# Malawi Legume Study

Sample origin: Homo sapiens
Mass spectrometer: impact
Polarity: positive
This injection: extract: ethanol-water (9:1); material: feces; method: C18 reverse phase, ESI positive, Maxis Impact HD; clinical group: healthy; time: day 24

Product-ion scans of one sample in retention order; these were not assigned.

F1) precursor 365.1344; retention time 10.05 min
        #   Ion m/z  Relative
=============================
        1  365.1389      1.00
        2  226.9538      0.31
        3   90.9752      0.27
        4  158.9656      0.20
        5  363.1735      0.10
        6  284.2954      0.07
        7  267.1318      0.07
        8  215.1294      0.06
        9  180.0769      0.06
       10  304.9734      0.06
       11  132.9883      0.06
       12  164.0678      0.06
       13  195.9778      0.06
       14  225.0755      0.05

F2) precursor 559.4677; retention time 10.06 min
        #   Ion m/z  Relative
=============================
        1  559.4661      1.00
        2  557.4948      0.51
        3  515.3212      0.50
        4   87.0429      0.48
        5  556.4143      0.48
        6  226.9551      0.32
        7  556.3406      0.31
        8  195.1024      0.28
        9  161.1322      0.27
       10  328.2279      0.25
       11  273.1858      0.25
       12  163.1467      0.23
       13  360.3315      0.22
       14  485.2455      0.22

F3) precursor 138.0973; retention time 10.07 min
        #   Ion m/z  Relative
=============================
        1  121.0761      1.00
        2   96.0661      0.47
        3   98.0686      0.47
        4  120.0767      0.36

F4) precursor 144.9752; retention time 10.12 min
        #   Ion m/z  Relative
=============================
        1  121.9658      1.00
        2  131.9615      0.14
        3  123.9669      0.07
        4  103.9550      0.04

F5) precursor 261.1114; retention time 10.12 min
        #   Ion m/z  Relative
=============================
        1  126.0266      1.00
        2   90.9758      0.73
        3  189.0911      0.41
        4  158.9709      0.38
        5  243.1289      0.38
        6  152.0787      0.34
        7  216.1300      0.34
        8  179.1424      0.33
        9  220.1068      0.33
       10  125.0332      0.30
       11  202.1353      0.29
       12  215.9923      0.29
       13  245.1341      0.29
       14  221.0706      0.26

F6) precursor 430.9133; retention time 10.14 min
        #   Ion m/z  Relative
=============================
        1  226.9507      1.00
        2   90.9747      0.24
        3  429.2798      0.20
        4  428.2932      0.10
        5  361.2234      0.09
        6  428.3253      0.09
        7  287.0890      0.08
        8   83.0851      0.07
        9  226.9155      0.07
       10  369.1945      0.07
       11  429.2281      0.07
       12  351.2020      0.07
       13  286.9898      0.07
       14  107.9679      0.06

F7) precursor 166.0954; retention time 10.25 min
        #   Ion m/z  Relative
=============================
        1  166.0973      1.00
        2  124.0858      0.78
        3  148.0900      0.08
        4  125.0789      0.05
        5  149.0742      0.04
        6   83.0612      0.03
        7   81.0390      0.02
        8  120.0751      0.02
        9   79.0530      0.02
       10  139.1130      0.02

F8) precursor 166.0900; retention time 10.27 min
        #   Ion m/z  Relative
=============================
        1  124.0868      1.00
        2  125.0844      0.12
        3  125.0682      0.08
        4  148.0858      0.07
        5   85.0396      0.05
        6   84.0435      0.05
        7  149.1268      0.04
        8  126.0892      0.03
        9   85.0699      0.03
       10  125.1063      0.03
       11  122.0848      0.02

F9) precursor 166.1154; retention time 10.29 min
        #   Ion m/z  Relative
=============================
        1  124.0859      1.00
        2  125.0713      0.09
        3  125.0906      0.06
        4  148.0875      0.04
        5   84.0442      0.04
        6  149.0831      0.03
        7  107.0602      0.03
        8  123.0979      0.03
        9   84.0630      0.02

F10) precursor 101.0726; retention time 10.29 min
        #   Ion m/z  Relative
=============================
        1  101.0700      1.00
        2   83.0842      0.02

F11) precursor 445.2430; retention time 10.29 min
        #   Ion m/z  Relative
=============================
        1  445.2374      1.00
        2  443.3337      0.58
        3  195.9722      0.14
        4  158.9631      0.11
        5  443.2502      0.10
        6  341.1796      0.10
        7   80.9476      0.10
        8  175.0348      0.09
        9  443.2251      0.08
       10  263.9630      0.07
       11  275.0105      0.07
       12  371.1141      0.07
       13  389.1815      0.07
       14  390.1761      0.07

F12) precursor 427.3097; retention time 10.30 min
        #   Ion m/z  Relative
=============================
        1  427.3066      1.00
        2  425.2164      0.37
        3  226.9507      0.28
        4  311.2931      0.10
        5  101.0587      0.10
        6  237.0725      0.08
        7  233.1139      0.08
        8  237.1122      0.08
        9  336.1803      0.08
       10  181.0480      0.08
       11  380.3242      0.08
       12  386.9620      0.08
       13  101.0730      0.07
       14  123.0411      0.07

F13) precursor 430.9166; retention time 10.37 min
        #   Ion m/z  Relative
=============================
        1  226.9501      1.00
        2  429.2805      0.30
        3  158.9642      0.27
        4  428.3109      0.11
        5   90.9754      0.11
        6  428.3369      0.11
        7  429.2374      0.09
        8  332.0907      0.06
        9  170.0343      0.06
       10  126.0299      0.06
       11  359.2120      0.05
       12  363.0689      0.05
       13  231.0663      0.05
       14  298.1194      0.05

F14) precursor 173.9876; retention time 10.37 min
        #   Ion m/z  Relative
=============================
        1  138.1245      1.00
        2  131.0668      0.84
        3  126.0713      0.81
        4  143.0760      0.78
        5  145.0782      0.75
        6   90.9743      0.56
        7  114.0717      0.56
        8  116.0456      0.50

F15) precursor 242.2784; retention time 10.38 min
        #   Ion m/z  Relative
=============================
        1  107.9670      1.00
        2   85.1000      0.96
        3  152.9651      0.73
        4  213.9869      0.71
        5  195.9710      0.69
        6   85.0382      0.58
        7  175.9651      0.56
        8  142.1588      0.50
        9  175.0340      0.50
       10  180.1713      0.46
       11  201.1017      0.46
       12  227.1132      0.46
       13  174.1048      0.44
       14  195.9565      0.40

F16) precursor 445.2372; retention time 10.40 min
        #   Ion m/z  Relative
=============================
        1  445.2409      1.00
        2  443.3326      0.33
        3  399.2343      0.14
        4  331.9485      0.11
        5   90.9730      0.10
        6  195.9778      0.10
        7  443.2293      0.09
        8  263.9355      0.08
        9  443.2750      0.08
       10  226.9574      0.07
       11  259.0281      0.07
       12  263.9639      0.07
       13  311.1817      0.07
       14  140.9766      0.06

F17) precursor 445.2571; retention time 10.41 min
        #   Ion m/z  Relative
=============================
        1  443.3348      1.00
        2  443.3010      0.40
        3   90.9761      0.30
        4  399.2258      0.26
        5  263.9565      0.18
        6  226.9517      0.16
        7  183.0712      0.15
        8  331.9426      0.14
        9  195.9718      0.13
       10  273.1447      0.12
       11  383.7190      0.11
       12  191.0184      0.10
       13  302.0640      0.10
       14  315.0962      0.09

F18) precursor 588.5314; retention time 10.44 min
        #   Ion m/z  Relative
=============================
        1  586.4272      1.00
        2  195.9657      0.88
        3  213.9900      0.88
        4  495.8943      0.88
        5  303.9553      0.80
        6  234.0194      0.73
        7  520.0769      0.71
        8  267.0961      0.65
        9  203.1557      0.63
       10  121.1015      0.61
       11  157.1271      0.61
       12  386.9503      0.61
       13  235.9710      0.55
       14  286.9416      0.51

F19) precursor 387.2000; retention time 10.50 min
        #   Ion m/z  Relative
=============================
        1  387.2002      1.00
        2  385.2544      0.48
        3  385.1949      0.28
        4  341.1970      0.17
        5  190.0263      0.14
        6  169.0349      0.13
        7  107.9660      0.11
        8  187.0795      0.10
        9  202.9468      0.09
       10  218.9236      0.09
       11  170.0304      0.08
       12  191.0168      0.08
       13  197.0753      0.07
       14  152.0075      0.07
